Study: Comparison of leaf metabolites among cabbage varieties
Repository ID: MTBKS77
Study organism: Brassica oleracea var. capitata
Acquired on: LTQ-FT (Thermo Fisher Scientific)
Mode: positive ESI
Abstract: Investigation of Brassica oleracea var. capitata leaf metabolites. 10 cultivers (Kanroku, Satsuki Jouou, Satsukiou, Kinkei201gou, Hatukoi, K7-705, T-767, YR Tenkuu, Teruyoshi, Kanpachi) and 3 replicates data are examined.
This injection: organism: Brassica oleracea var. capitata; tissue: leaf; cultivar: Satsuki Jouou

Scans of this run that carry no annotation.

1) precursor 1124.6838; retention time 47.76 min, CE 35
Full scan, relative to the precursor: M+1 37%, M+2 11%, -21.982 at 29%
mz | norm. int.
994.6639 | 4.2
995.5574 | 7.1
1065.6050 | 52.9
1066.6202 | 100.0
1105.8285 | 15.9
1106.6726 | 22.8

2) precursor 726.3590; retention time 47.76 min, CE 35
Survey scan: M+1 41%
mz | norm. int.
334.2640 | 9.4
371.1296 | 12.6
451.5350 | 21.1
498.3182 | 11.9
515.1547 | 9.4
596.6181 | 26.7
612.4104 | 15.8
613.3658 | 100.0
614.4747 | 11.1
627.5502 | 64.5
628.6700 | 24.4
631.2922 | 13.0
707.3873 | 18.7
708.2961 | 17.5

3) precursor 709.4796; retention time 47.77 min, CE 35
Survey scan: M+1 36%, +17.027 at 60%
mz | norm. int.
596.6455 | 10.6
597.5539 | 100.0
611.4427 | 4.2
691.2191 | 4.6

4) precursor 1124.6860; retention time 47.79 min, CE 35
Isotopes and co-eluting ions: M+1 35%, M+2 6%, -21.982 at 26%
mz | norm. int.
994.5803 | 5.2
995.5645 | 6.6
1065.6538 | 65.4
1066.6270 | 100.0
1105.6395 | 13.8
1106.6644 | 25.0

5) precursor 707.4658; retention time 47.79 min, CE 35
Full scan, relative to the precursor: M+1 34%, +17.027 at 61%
mz | norm. int.
521.5834 | 6.9
595.0270 | 11.2
595.6497 | 100.0
609.1696 | 7.6
613.5004 | 7.2

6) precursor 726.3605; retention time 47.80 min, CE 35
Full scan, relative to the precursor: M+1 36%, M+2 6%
mz | norm. int.
411.2768 | 14.1
425.3344 | 12.9
463.3460 | 14.9
596.6000 | 26.0
613.3908 | 100.0
627.4022 | 68.2
628.2269 | 37.3
640.1180 | 17.7
645.8843 | 28.0
652.4868 | 21.4
681.3210 | 14.2
689.6398 | 15.0
707.5876 | 50.7
708.5767 | 18.4

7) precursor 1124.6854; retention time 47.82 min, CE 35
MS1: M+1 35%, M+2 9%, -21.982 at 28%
mz | norm. int.
994.5731 | 7.5
995.6174 | 7.1
1065.6224 | 98.1
1066.6221 | 100.0
1105.6379 | 22.2
1106.6016 | 25.8

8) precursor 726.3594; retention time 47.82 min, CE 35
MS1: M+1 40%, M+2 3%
mz | norm. int.
241.3053 | 25.0
354.3157 | 12.3
596.5561 | 13.2
609.4792 | 13.3
612.5059 | 21.0
613.3715 | 100.0
614.3188 | 15.8
628.1118 | 50.0
637.1634 | 11.5
641.3079 | 33.8
668.2156 | 15.3
689.2591 | 25.6
707.3553 | 26.2
708.3653 | 22.0

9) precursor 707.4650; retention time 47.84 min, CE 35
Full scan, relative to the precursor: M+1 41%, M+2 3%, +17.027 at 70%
mz | norm. int.
521.6265 | 4.6
539.5388 | 4.5
577.5820 | 4.4
595.5681 | 100.0
609.4084 | 4.2
613.5245 | 9.1
689.3190 | 4.2

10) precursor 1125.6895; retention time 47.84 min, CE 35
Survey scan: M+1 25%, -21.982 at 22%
mz | norm. int.
995.6272 | 6.8
996.5720 | 5.1
1065.9344 | 11.1
1066.7053 | 100.0
1067.6074 | 85.1
1096.6090 | 4.3
1106.6340 | 24.7
1107.6525 | 23.2

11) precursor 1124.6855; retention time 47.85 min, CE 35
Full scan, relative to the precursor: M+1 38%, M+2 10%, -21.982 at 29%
mz | norm. int.
994.4895 | 6.9
995.5532 | 7.2
1038.6274 | 4.6
1065.6768 | 94.1
1066.6437 | 100.0
1096.5806 | 4.0
1105.6813 | 22.0
1106.6407 | 25.5

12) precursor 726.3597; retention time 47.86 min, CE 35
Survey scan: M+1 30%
mz | norm. int.
371.7480 | 8.7
451.1660 | 21.2
465.2177 | 13.5
553.3893 | 10.9
596.4203 | 11.6
597.3099 | 10.1
609.4662 | 23.2
613.3868 | 100.0
627.2045 | 37.8
631.0555 | 14.1
694.0511 | 15.8
707.4833 | 54.1
709.7858 | 12.3
710.6352 | 8.8

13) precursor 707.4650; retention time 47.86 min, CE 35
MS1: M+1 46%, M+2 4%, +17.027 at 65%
mz | norm. int.
595.4767 | 100.0
609.5085 | 7.0
613.6140 | 7.2

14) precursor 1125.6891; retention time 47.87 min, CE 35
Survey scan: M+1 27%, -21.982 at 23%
mz | norm. int.
995.6476 | 6.9
996.5710 | 5.2
1066.6255 | 100.0
1067.6451 | 79.1
1106.6482 | 20.9
1107.6665 | 18.1

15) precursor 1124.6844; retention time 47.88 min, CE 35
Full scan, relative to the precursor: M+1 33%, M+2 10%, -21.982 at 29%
mz | norm. int.
994.5435 | 6.9
995.6025 | 6.0
1065.6216 | 90.1
1066.6193 | 100.0
1105.6499 | 20.1
1106.5945 | 25.1

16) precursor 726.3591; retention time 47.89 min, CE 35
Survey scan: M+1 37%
mz | norm. int.
315.2347 | 13.7
464.4253 | 9.3
497.3906 | 8.8
526.3603 | 9.3
567.5651 | 11.5
596.4670 | 15.5
613.4614 | 45.4
614.4647 | 17.5
627.4660 | 100.0
631.3723 | 12.8
677.5392 | 12.7
681.5645 | 10.8
707.6503 | 55.2
708.4739 | 17.3

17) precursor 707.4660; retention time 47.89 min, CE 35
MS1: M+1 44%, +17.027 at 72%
mz | norm. int.
595.5027 | 100.0
613.5526 | 6.1

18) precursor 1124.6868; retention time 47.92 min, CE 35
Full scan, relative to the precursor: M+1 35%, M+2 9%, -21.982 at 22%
mz | norm. int.
994.6167 | 7.8
995.7039 | 7.3
1038.7188 | 4.1
1065.6395 | 100.0
1066.5735 | 98.1
1105.6532 | 24.2
1106.6500 | 25.8

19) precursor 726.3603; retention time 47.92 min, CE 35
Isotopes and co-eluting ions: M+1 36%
mz | norm. int.
371.3497 | 30.9
413.7631 | 13.9
441.7679 | 17.9
569.2358 | 13.8
596.6159 | 13.1
610.4675 | 18.6
611.7985 | 25.0
613.5385 | 100.0
614.5416 | 54.7
627.4383 | 49.6
631.6872 | 20.6
637.8561 | 13.9
650.3312 | 16.6
707.5944 | 33.7

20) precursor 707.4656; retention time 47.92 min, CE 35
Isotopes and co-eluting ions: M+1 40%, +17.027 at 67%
mz | norm. int.
559.4976 | 4.1
595.5763 | 100.0
609.5535 | 6.9
613.4532 | 8.4

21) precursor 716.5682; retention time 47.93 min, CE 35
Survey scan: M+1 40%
mz | norm. int.
341.1511 | 13.2
379.2015 | 11.4
466.3433 | 19.1
474.0416 | 11.4
492.2359 | 41.2
503.1764 | 13.6
536.4717 | 10.6
554.2258 | 70.5
574.4843 | 25.3
575.3665 | 100.0
604.7151 | 44.8
618.4388 | 38.5
646.4569 | 22.2
698.6235 | 19.7

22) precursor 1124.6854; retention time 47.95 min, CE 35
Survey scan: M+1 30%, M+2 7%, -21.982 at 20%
mz | norm. int.
994.4922 | 4.5
995.6008 | 6.7
1065.6650 | 49.7
1066.6321 | 100.0
1096.5881 | 4.1
1105.8392 | 14.6
1106.6813 | 23.0

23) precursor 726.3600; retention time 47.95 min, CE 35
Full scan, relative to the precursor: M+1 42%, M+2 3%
mz | norm. int.
306.2298 | 20.7
317.3206 | 13.0
363.2277 | 22.2
400.1371 | 18.3
609.3293 | 16.5
610.3628 | 21.2
612.4094 | 26.3
613.5422 | 93.9
614.6910 | 24.5
627.8216 | 100.0
628.5873 | 12.4
632.7584 | 12.9
707.1633 | 53.8
708.5809 | 26.1

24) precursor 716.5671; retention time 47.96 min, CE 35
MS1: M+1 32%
mz | norm. int.
285.1759 | 18.1
465.1524 | 66.4
466.2322 | 100.0
491.5084 | 91.6
492.3135 | 99.9
493.4238 | 28.7
504.3052 | 18.1
554.5047 | 63.4
573.1786 | 21.0
573.9879 | 23.5
575.6117 | 50.9
618.6018 | 51.2
698.6403 | 28.8
707.6991 | 27.6

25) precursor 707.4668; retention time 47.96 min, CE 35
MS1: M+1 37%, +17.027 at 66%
mz | norm. int.
521.5721 | 5.0
577.5648 | 5.6
595.5323 | 100.0
609.3764 | 8.5
613.5652 | 8.9

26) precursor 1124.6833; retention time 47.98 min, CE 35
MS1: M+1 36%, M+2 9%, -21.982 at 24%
mz | norm. int.
994.5421 | 6.0
995.6030 | 6.4
1065.7109 | 81.4
1066.6367 | 100.0
1105.6157 | 17.2
1106.6085 | 24.9

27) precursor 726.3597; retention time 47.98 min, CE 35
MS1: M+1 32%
mz | norm. int.
341.3011 | 13.2
351.2549 | 10.2
417.3824 | 12.2
595.9054 | 14.3
610.2350 | 14.3
613.5429 | 100.0
614.5840 | 35.2
627.3499 | 54.8
628.7417 | 11.5
632.6094 | 12.9
640.3646 | 12.9
689.4630 | 11.6
707.3093 | 17.4
708.1891 | 13.2

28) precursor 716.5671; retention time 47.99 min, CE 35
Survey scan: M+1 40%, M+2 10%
mz | norm. int.
267.1030 | 9.3
465.1826 | 16.5
466.1724 | 15.8
491.2471 | 24.8
492.3785 | 100.0
493.5589 | 12.7
536.4238 | 9.8
554.4128 | 22.3
574.7810 | 7.8
575.5137 | 24.0
602.4882 | 7.1
604.4907 | 6.0
618.4524 | 16.6
698.3209 | 17.2

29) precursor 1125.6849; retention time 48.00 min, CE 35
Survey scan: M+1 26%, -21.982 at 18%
mz | norm. int.
995.5620 | 5.3
996.6761 | 6.6
1065.9657 | 9.9
1066.6704 | 53.9
1067.6331 | 100.0
1097.6429 | 4.2
1106.6223 | 12.1
1107.6527 | 28.3

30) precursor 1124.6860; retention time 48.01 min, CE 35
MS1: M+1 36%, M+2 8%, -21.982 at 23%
mz | norm. int.
994.5763 | 5.5
995.6217 | 6.8
1038.6377 | 4.3
1065.8031 | 86.5
1066.6687 | 100.0
1096.6488 | 4.3
1105.6697 | 16.5
1106.6230 | 28.9

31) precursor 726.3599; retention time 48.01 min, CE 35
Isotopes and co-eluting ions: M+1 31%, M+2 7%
mz | norm. int.
331.3907 | 7.6
339.1457 | 8.2
431.7844 | 10.1
445.2593 | 14.7
613.5010 | 79.0
614.8008 | 11.9
627.4720 | 100.0
628.5643 | 17.2
641.3315 | 8.3
650.5217 | 10.4
657.3077 | 7.8
682.1635 | 8.6
689.6965 | 11.6
707.2844 | 14.1

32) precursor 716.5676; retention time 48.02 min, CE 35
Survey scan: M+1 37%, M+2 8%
mz | norm. int.
432.4118 | 8.3
460.4356 | 7.2
465.2507 | 20.4
466.3632 | 22.8
491.5084 | 25.7
492.4409 | 100.0
503.3762 | 6.9
554.3605 | 51.4
573.1600 | 8.3
575.4948 | 22.7
618.4934 | 14.3
680.3653 | 9.4
698.2216 | 16.2
699.5731 | 8.1

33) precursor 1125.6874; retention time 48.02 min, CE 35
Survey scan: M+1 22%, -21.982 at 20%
mz | norm. int.
995.6467 | 4.8
996.5688 | 5.3
1065.8706 | 8.0
1066.6300 | 67.1
1067.6051 | 100.0
1106.6882 | 18.0
1107.6592 | 23.7

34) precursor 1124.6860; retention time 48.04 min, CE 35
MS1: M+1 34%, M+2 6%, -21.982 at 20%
mz | norm. int.
994.5638 | 4.9
995.5730 | 7.3
1065.6212 | 58.3
1066.6155 | 100.0
1105.6499 | 11.7
1106.6318 | 26.1

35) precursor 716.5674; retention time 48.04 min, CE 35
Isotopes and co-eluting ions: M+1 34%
mz | norm. int.
314.3185 | 10.7
465.3151 | 33.2
466.2429 | 38.2
491.2247 | 63.8
492.2865 | 88.9
493.3195 | 11.6
503.3751 | 12.6
554.3064 | 100.0
573.4781 | 9.1
575.5278 | 60.6
618.4659 | 36.0
680.5756 | 19.5
698.6131 | 18.1
699.6577 | 7.2

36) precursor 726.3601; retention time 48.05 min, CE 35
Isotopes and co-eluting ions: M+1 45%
mz | norm. int.
239.8532 | 28.0
416.3926 | 30.3
424.3517 | 28.4
479.1442 | 20.8
518.5729 | 22.8
596.3379 | 22.3
610.4547 | 53.8
613.3517 | 97.2
614.4414 | 78.4
627.4817 | 77.6
662.7836 | 18.8
689.4333 | 20.7
707.4422 | 93.9
708.3839 | 100.0

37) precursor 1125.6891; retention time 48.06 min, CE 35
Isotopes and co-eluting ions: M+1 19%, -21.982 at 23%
mz | norm. int.
995.6152 | 5.9
996.5806 | 7.1
1066.0291 | 11.2
1066.8230 | 84.7
1067.6809 | 100.0
1097.6575 | 4.2
1106.6398 | 17.7
1107.6575 | 32.8

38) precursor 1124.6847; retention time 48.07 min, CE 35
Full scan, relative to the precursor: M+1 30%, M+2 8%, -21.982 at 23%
mz | norm. int.
994.5743 | 6.8
995.6338 | 5.8
1038.6395 | 4.2
1065.6694 | 99.0
1066.6389 | 100.0
1105.6927 | 19.7
1106.6654 | 25.7

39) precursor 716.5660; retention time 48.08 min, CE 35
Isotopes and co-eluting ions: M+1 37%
mz | norm. int.
297.0536 | 12.7
393.6526 | 15.3
410.3860 | 9.3
445.3026 | 19.0
465.2753 | 33.8
466.2675 | 93.9
491.4977 | 58.9
492.2097 | 93.0
554.5179 | 70.9
575.3983 | 100.0
618.3961 | 16.1
642.3972 | 14.7
660.5789 | 31.6
698.5971 | 19.1

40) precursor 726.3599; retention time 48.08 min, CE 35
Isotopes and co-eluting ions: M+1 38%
mz | norm. int.
213.1478 | 7.5
391.3590 | 9.5
414.4337 | 7.5
479.1693 | 8.9
596.2874 | 23.6
613.4982 | 100.0
614.6462 | 22.6
624.0934 | 11.2
627.3975 | 29.8
628.7063 | 35.3
631.8748 | 12.3
704.3090 | 24.4
707.4181 | 24.5
708.2383 | 11.2

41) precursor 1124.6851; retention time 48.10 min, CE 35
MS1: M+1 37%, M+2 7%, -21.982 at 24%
mz | norm. int.
994.5664 | 6.9
995.6140 | 7.2
1065.6676 | 95.6
1066.6389 | 100.0
1105.6754 | 21.6
1106.6317 | 25.6

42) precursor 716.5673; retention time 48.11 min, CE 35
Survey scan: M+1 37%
mz | norm. int.
467.1097 | 17.8
491.2587 | 41.6
492.2223 | 94.9
493.2333 | 20.2
532.8545 | 19.4
536.2224 | 17.9
554.4973 | 100.0
574.6452 | 48.4
575.6255 | 65.0
586.5741 | 26.3
604.8948 | 20.4
618.4044 | 25.3
698.2791 | 33.7
700.5855 | 21.1

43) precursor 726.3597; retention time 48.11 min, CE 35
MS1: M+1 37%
mz | norm. int.
239.2691 | 26.3
341.0382 | 71.6
371.3724 | 26.1
391.1918 | 20.9
577.8532 | 22.1
604.3333 | 30.4
613.5791 | 100.0
614.6122 | 39.1
627.5797 | 21.4
628.6984 | 22.3
637.5765 | 17.0
655.7368 | 19.2
707.3248 | 64.5
708.4305 | 66.9

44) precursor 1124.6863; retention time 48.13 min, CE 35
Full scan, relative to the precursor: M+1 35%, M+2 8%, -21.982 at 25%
mz | norm. int.
995.5588 | 6.6
1038.6011 | 4.0
1065.7319 | 47.1
1066.6498 | 100.0
1096.6177 | 4.4
1105.7743 | 9.7
1106.6876 | 24.5

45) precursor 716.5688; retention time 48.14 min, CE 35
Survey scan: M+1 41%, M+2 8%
mz | norm. int.
341.3140 | 12.9
370.7414 | 14.4
431.4878 | 12.1
465.0845 | 20.8
491.4770 | 26.9
492.3781 | 89.1
503.2806 | 12.4
544.0773 | 12.3
554.0555 | 100.0
554.7571 | 32.0
574.3047 | 31.4
575.4479 | 59.5
604.4553 | 28.0
618.4244 | 28.3

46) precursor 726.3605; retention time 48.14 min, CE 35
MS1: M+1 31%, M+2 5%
mz | norm. int.
341.8409 | 9.7
436.4985 | 11.8
496.5997 | 9.7
588.5749 | 13.8
596.4437 | 17.0
609.3910 | 12.0
612.0626 | 12.0
613.4814 | 100.0
619.4058 | 13.3
627.3154 | 34.7
628.1556 | 9.8
641.9277 | 9.0
707.4883 | 17.3
708.2389 | 23.2

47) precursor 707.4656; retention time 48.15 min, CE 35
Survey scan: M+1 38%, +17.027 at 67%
mz | norm. int.
521.5373 | 5.4
539.3810 | 4.0
595.5768 | 100.0
613.4753 | 10.2
689.4212 | 4.2

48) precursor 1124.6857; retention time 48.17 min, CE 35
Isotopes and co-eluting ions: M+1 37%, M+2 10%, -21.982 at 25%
mz | norm. int.
994.5076 | 7.4
995.5785 | 6.0
1038.6876 | 4.2
1065.6866 | 100.0
1066.6230 | 88.6
1105.7065 | 21.3
1106.6389 | 22.6

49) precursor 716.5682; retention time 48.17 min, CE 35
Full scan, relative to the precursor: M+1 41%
mz | norm. int.
363.1948 | 11.2
432.2759 | 12.1
444.6748 | 20.0
466.5300 | 17.3
491.2933 | 36.7
492.3710 | 61.3
493.1409 | 12.4
536.3447 | 51.1
539.4068 | 12.5
554.5295 | 69.5
573.7353 | 15.2
575.3408 | 100.0
589.4123 | 22.9
604.3448 | 17.7

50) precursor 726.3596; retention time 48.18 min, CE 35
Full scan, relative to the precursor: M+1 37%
mz | norm. int.
329.1586 | 11.1
529.4126 | 11.2
596.5963 | 16.0
597.6345 | 20.5
609.4849 | 13.4
612.6197 | 15.9
613.5011 | 100.0
614.5329 | 33.1
627.5808 | 64.3
628.5375 | 30.3
631.5568 | 16.2
645.7868 | 22.3
707.3833 | 16.6
708.5184 | 18.8

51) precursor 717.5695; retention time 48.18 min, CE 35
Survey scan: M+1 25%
mz | norm. int.
282.2689 | 14.6
394.1129 | 14.8
425.8181 | 15.8
449.1011 | 20.1
491.3781 | 34.0
519.7933 | 25.7
554.5685 | 44.5
555.3953 | 100.0
564.7940 | 15.9
576.5582 | 91.9
597.5341 | 37.0
605.4939 | 62.7
619.2766 | 77.5
699.4955 | 33.7

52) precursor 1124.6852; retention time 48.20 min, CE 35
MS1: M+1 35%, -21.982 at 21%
mz | norm. int.
994.6252 | 4.2
995.5945 | 6.4
1038.5364 | 4.5
1065.6692 | 46.5
1066.5972 | 100.0
1105.5907 | 8.3
1106.5596 | 26.4

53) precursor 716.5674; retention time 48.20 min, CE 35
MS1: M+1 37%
mz | norm. int.
362.3345 | 6.7
393.2226 | 11.9
428.7576 | 11.3
466.2507 | 6.5
491.1531 | 8.5
492.3975 | 12.6
503.5096 | 14.3
536.6801 | 10.1
554.3935 | 57.0
574.1472 | 10.2
575.4558 | 100.0
604.4379 | 33.6
673.1639 | 8.7
698.2913 | 22.0

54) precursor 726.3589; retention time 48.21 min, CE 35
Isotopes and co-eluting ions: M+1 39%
mz | norm. int.
371.3199 | 23.8
374.1018 | 16.4
525.4207 | 18.2
595.4619 | 32.9
597.4507 | 17.2
612.3724 | 40.0
613.4566 | 100.0
614.5935 | 32.3
627.3789 | 92.2
628.5353 | 48.2
665.3492 | 15.6
700.8958 | 15.6
707.4738 | 22.9
708.1318 | 24.3

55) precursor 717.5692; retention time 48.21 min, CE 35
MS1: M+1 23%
mz | norm. int.
355.1528 | 10.1
356.1755 | 13.5
428.2203 | 9.0
430.0401 | 15.0
439.3262 | 12.8
505.3968 | 8.9
513.9120 | 10.4
543.6513 | 11.8
555.0495 | 100.0
572.9830 | 16.8
574.4548 | 8.6
605.3809 | 29.0
619.4169 | 54.7
621.4894 | 15.3

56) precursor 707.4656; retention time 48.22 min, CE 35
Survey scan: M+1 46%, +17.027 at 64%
mz | norm. int.
521.3475 | 6.0
595.5479 | 100.0
609.4101 | 4.2
613.4360 | 4.7

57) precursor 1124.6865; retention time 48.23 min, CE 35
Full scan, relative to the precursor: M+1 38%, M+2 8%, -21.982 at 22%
mz | norm. int.
994.5936 | 6.4
995.6753 | 6.4
1038.6184 | 4.1
1065.6451 | 70.3
1066.6117 | 100.0
1105.6091 | 16.3
1106.6182 | 25.1

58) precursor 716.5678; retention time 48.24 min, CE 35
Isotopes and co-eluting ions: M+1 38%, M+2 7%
mz | norm. int.
536.3297 | 5.8
554.4941 | 100.0
575.3967 | 23.9

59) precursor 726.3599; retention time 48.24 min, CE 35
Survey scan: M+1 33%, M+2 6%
mz | norm. int.
264.7780 | 38.8
371.6573 | 25.1
421.3881 | 19.2
596.8227 | 19.7
610.3629 | 36.8
611.7256 | 20.6
612.7900 | 31.9
613.4939 | 100.0
614.4932 | 47.6
627.5812 | 69.7
628.5168 | 18.2
687.1913 | 18.3
698.5260 | 18.0
707.0685 | 22.0

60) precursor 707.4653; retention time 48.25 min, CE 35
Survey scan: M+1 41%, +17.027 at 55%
mz | norm. int.
521.3904 | 4.9
595.4425 | 100.0
613.4326 | 13.1

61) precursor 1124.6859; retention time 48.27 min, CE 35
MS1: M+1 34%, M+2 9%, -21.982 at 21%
mz | norm. int.
994.5811 | 5.2
995.5950 | 7.8
1065.6949 | 79.4
1066.6328 | 100.0
1105.6305 | 14.3
1106.6055 | 27.2

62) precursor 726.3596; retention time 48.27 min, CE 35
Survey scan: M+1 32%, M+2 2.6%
mz | norm. int.
448.3315 | 18.6
450.3029 | 10.8
455.3190 | 18.4
489.4746 | 12.8
525.5463 | 12.9
613.5743 | 100.0
614.4570 | 54.6
627.4422 | 34.5
628.4765 | 31.7
632.3305 | 14.5
636.8704 | 12.7
655.1824 | 23.6
707.3973 | 27.1
708.2007 | 29.2

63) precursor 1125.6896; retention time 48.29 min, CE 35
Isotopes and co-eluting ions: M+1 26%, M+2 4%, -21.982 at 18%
mz | norm. int.
995.7346 | 6.3
1066.6304 | 100.0
1067.6278 | 55.1
1106.6731 | 22.3
1107.6475 | 13.8

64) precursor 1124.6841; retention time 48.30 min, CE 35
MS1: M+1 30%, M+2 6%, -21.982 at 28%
mz | norm. int.
994.5840 | 7.9
995.6376 | 8.1
1065.6539 | 87.8
1066.5886 | 100.0
1096.6820 | 4.0
1105.6245 | 20.0
1106.6953 | 25.1

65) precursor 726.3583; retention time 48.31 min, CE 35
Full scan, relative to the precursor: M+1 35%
mz | norm. int.
275.1548 | 28.5
469.4587 | 21.8
479.4680 | 13.3
596.4956 | 31.2
605.2763 | 18.8
608.9084 | 24.2
613.5288 | 100.0
614.4689 | 49.3
622.5910 | 28.3
627.5488 | 97.9
628.5606 | 20.5
665.1373 | 13.1
707.2867 | 17.9
708.3612 | 13.2

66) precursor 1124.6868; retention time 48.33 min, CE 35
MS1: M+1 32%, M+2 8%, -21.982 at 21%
mz | norm. int.
994.5717 | 7.4
995.6371 | 6.8
1065.6548 | 100.0
1066.6115 | 99.4
1105.6741 | 23.5
1106.6533 | 24.7

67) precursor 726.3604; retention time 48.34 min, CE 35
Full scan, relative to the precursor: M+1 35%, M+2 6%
mz | norm. int.
269.7181 | 22.6
385.0302 | 24.4
446.2320 | 28.5
485.3027 | 16.8
531.3785 | 24.5
596.6362 | 28.5
613.3192 | 100.0
614.4916 | 82.0
627.3475 | 98.5
628.3672 | 83.6
639.6612 | 30.6
697.8949 | 17.7
707.2303 | 50.7
708.6878 | 34.3

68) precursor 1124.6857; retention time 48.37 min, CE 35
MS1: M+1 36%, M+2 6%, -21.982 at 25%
mz | norm. int.
994.5521 | 7.0
995.6382 | 6.3
1038.6227 | 4.1
1065.6742 | 98.2
1066.6328 | 100.0
1105.6158 | 20.2
1106.6143 | 27.4

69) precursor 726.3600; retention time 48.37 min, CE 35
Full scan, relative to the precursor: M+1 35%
mz | norm. int.
461.3164 | 14.7
470.4010 | 27.7
518.2852 | 19.6
608.4673 | 14.0
613.4662 | 100.0
614.5897 | 53.7
627.6678 | 47.8
628.3923 | 17.6
631.4312 | 25.1
632.4664 | 14.9
655.1689 | 30.3
689.5750 | 25.1
707.1665 | 26.0
708.3307 | 21.7

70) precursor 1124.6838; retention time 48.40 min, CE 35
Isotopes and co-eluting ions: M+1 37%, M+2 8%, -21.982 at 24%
mz | norm. int.
994.5565 | 6.6
995.6208 | 6.0
1065.6733 | 95.2
1066.6420 | 100.0
1105.6738 | 22.4
1106.6627 | 26.8

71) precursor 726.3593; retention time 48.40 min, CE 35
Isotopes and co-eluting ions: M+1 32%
mz | norm. int.
217.2061 | 17.1
315.1874 | 17.6
389.2634 | 22.3
443.4090 | 16.2
511.6031 | 27.9
569.2912 | 28.2
594.2793 | 14.4
597.4706 | 22.9
613.4963 | 100.0
614.4775 | 42.3
627.3520 | 61.4
632.0443 | 39.4
707.3017 | 54.2
707.9523 | 14.8

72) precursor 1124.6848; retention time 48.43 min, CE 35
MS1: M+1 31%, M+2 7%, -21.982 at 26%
mz | norm. int.
994.6382 | 7.5
995.6204 | 6.4
1065.6545 | 84.2
1066.5930 | 100.0
1105.6655 | 20.5
1106.6345 | 23.4

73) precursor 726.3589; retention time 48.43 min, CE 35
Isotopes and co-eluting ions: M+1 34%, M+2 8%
mz | norm. int.
493.4742 | 11.4
514.3954 | 18.9
515.3068 | 12.5
609.9405 | 20.0
612.1750 | 11.4
613.4501 | 100.0
614.4189 | 38.1
627.4668 | 33.4
670.0497 | 16.0
686.1456 | 14.1
689.3203 | 23.6
693.4674 | 22.0
707.6430 | 21.8
708.6232 | 16.0

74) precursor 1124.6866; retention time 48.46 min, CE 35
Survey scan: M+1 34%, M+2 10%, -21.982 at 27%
mz | norm. int.
994.6071 | 6.7
995.7291 | 6.4
1065.7659 | 100.0
1066.6467 | 73.5
1105.6351 | 20.6
1106.6089 | 22.0

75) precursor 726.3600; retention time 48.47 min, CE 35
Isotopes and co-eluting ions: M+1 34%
mz | norm. int.
325.2300 | 11.7
371.4143 | 20.1
573.7702 | 18.5
578.3868 | 15.2
580.7995 | 14.1
597.7371 | 10.3
609.3080 | 19.0
613.5412 | 100.0
614.4241 | 24.7
627.3808 | 31.3
628.5524 | 15.3
631.7268 | 27.3
646.3790 | 10.1
689.9016 | 11.1

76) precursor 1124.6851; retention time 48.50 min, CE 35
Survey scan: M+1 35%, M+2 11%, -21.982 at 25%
mz | norm. int.
994.6180 | 7.2
995.6526 | 6.1
1065.6763 | 100.0
1066.6353 | 91.7
1105.6511 | 21.6
1106.6543 | 23.9

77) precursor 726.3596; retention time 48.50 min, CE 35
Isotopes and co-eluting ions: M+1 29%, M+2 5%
mz | norm. int.
333.3528 | 22.9
371.0482 | 30.1
432.7694 | 18.2
434.1603 | 21.0
445.2440 | 35.7
472.7370 | 16.6
474.4749 | 16.8
612.9337 | 79.4
613.6907 | 100.0
614.6695 | 29.8
627.4644 | 95.3
689.6169 | 34.4
707.4851 | 52.1
708.6633 | 39.8

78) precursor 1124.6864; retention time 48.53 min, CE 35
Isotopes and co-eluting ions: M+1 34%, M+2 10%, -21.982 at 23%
mz | norm. int.
995.6016 | 6.5
1065.7537 | 43.8
1066.6514 | 100.0
1096.7345 | 4.2
1105.8768 | 11.4
1106.6772 | 21.9

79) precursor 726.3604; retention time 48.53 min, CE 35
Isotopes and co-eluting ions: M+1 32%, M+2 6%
mz | norm. int.
259.0319 | 15.6
315.3677 | 20.3
320.2094 | 25.6
375.3876 | 23.2
466.2121 | 16.5
596.3992 | 25.7
609.4167 | 15.8
613.5811 | 100.0
614.5750 | 74.5
627.6094 | 95.0
628.3602 | 28.3
632.7813 | 21.1
641.5919 | 28.3
708.6351 | 71.1

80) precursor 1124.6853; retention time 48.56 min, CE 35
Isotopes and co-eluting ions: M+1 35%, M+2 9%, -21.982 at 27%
mz | norm. int.
994.6606 | 4.2
995.6525 | 6.5
1065.7385 | 54.0
1066.6228 | 100.0
1105.5758 | 7.2
1106.6136 | 28.0

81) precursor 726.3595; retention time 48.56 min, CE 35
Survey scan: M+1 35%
mz | norm. int.
418.8658 | 10.1
441.4139 | 22.1
449.7460 | 16.9
469.8062 | 11.6
544.4359 | 20.0
545.5200 | 16.7
572.2916 | 10.9
609.6838 | 11.4
612.3965 | 10.8
613.4395 | 100.0
614.5162 | 24.6
616.4415 | 25.0
627.7526 | 59.5
707.5710 | 51.2

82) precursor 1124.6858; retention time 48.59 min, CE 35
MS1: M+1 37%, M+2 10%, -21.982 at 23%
mz | norm. int.
994.6068 | 6.1
995.7009 | 6.7
1065.6414 | 79.9
1066.6104 | 100.0
1105.6506 | 19.0
1106.6582 | 26.6

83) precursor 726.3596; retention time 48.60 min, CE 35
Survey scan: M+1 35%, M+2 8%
mz | norm. int.
305.1331 | 11.2
404.4236 | 20.6
609.7364 | 16.5
613.4114 | 100.0
614.4765 | 38.1
619.8515 | 9.7
627.4262 | 67.1
631.7264 | 9.6
655.5651 | 11.6
672.5373 | 25.3
689.1237 | 24.2
698.0223 | 10.7
707.4178 | 24.0
708.3641 | 19.7

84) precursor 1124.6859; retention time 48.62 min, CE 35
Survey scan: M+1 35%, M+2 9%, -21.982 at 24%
mz | norm. int.
994.5522 | 4.5
995.6219 | 5.7
1065.6439 | 59.2
1066.5823 | 100.0
1096.5681 | 4.3
1105.6533 | 13.0
1106.6421 | 26.1

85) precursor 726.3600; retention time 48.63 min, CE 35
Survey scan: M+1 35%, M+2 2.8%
mz | norm. int.
278.2674 | 24.9
283.9545 | 15.0
374.3542 | 15.5
469.0431 | 9.5
501.0306 | 12.9
613.5056 | 100.0
614.4182 | 14.0
627.4938 | 43.5
628.5096 | 10.7
640.4285 | 12.9
682.5375 | 12.5
693.7068 | 10.4
707.4929 | 41.1
708.5477 | 18.0

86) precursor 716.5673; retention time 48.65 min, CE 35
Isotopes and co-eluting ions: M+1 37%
mz | norm. int.
437.2107 | 45.6
438.3698 | 21.4
479.6531 | 9.4
506.3257 | 10.6
520.2701 | 31.2
536.4688 | 21.2
554.5003 | 100.0
573.5438 | 12.1
575.3171 | 52.2
582.5679 | 10.7
604.3960 | 8.3
618.7397 | 7.8
685.1002 | 11.5
698.7232 | 34.4

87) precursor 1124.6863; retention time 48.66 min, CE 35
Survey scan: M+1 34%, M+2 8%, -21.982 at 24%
mz | norm. int.
994.6702 | 6.3
995.6484 | 6.9
1038.5771 | 4.5
1065.6069 | 66.7
1066.6281 | 100.0
1096.6638 | 4.8
1105.6146 | 13.0
1106.6174 | 30.1

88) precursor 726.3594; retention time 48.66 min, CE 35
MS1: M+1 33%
mz | norm. int.
325.0269 | 33.3
407.4767 | 9.7
410.3822 | 15.4
411.3163 | 13.2
463.0079 | 34.0
609.3986 | 9.5
613.5460 | 100.0
614.6559 | 31.9
627.4705 | 18.2
628.5812 | 24.7
632.4979 | 17.9
652.2864 | 16.8
654.2789 | 18.7
707.5292 | 99.1

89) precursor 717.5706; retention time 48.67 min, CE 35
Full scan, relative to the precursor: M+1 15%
mz | norm. int.
370.9401 | 60.9
437.1254 | 16.6
438.1592 | 14.4
439.4688 | 14.6
444.4475 | 14.4
445.9642 | 42.7
520.3676 | 14.5
554.7010 | 30.9
555.5087 | 100.0
576.3932 | 19.3
603.2291 | 19.2
605.1413 | 16.8
619.3678 | 74.8
673.4243 | 15.4

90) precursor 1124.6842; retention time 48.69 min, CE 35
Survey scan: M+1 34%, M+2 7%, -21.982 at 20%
mz | norm. int.
994.6272 | 6.8
995.6373 | 7.4
1038.6404 | 4.3
1065.6638 | 91.5
1066.6465 | 100.0
1105.7161 | 20.2
1106.6628 | 27.2

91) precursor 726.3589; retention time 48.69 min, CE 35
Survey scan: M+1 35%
mz | norm. int.
341.6640 | 20.4
451.2714 | 19.8
469.2625 | 43.0
497.3550 | 29.4
613.4897 | 100.0
614.5578 | 47.8
627.2128 | 38.5
637.2053 | 25.4
655.4767 | 19.4
666.3381 | 29.1
681.5887 | 25.6
683.6252 | 19.7
707.4967 | 41.9
708.6667 | 26.5
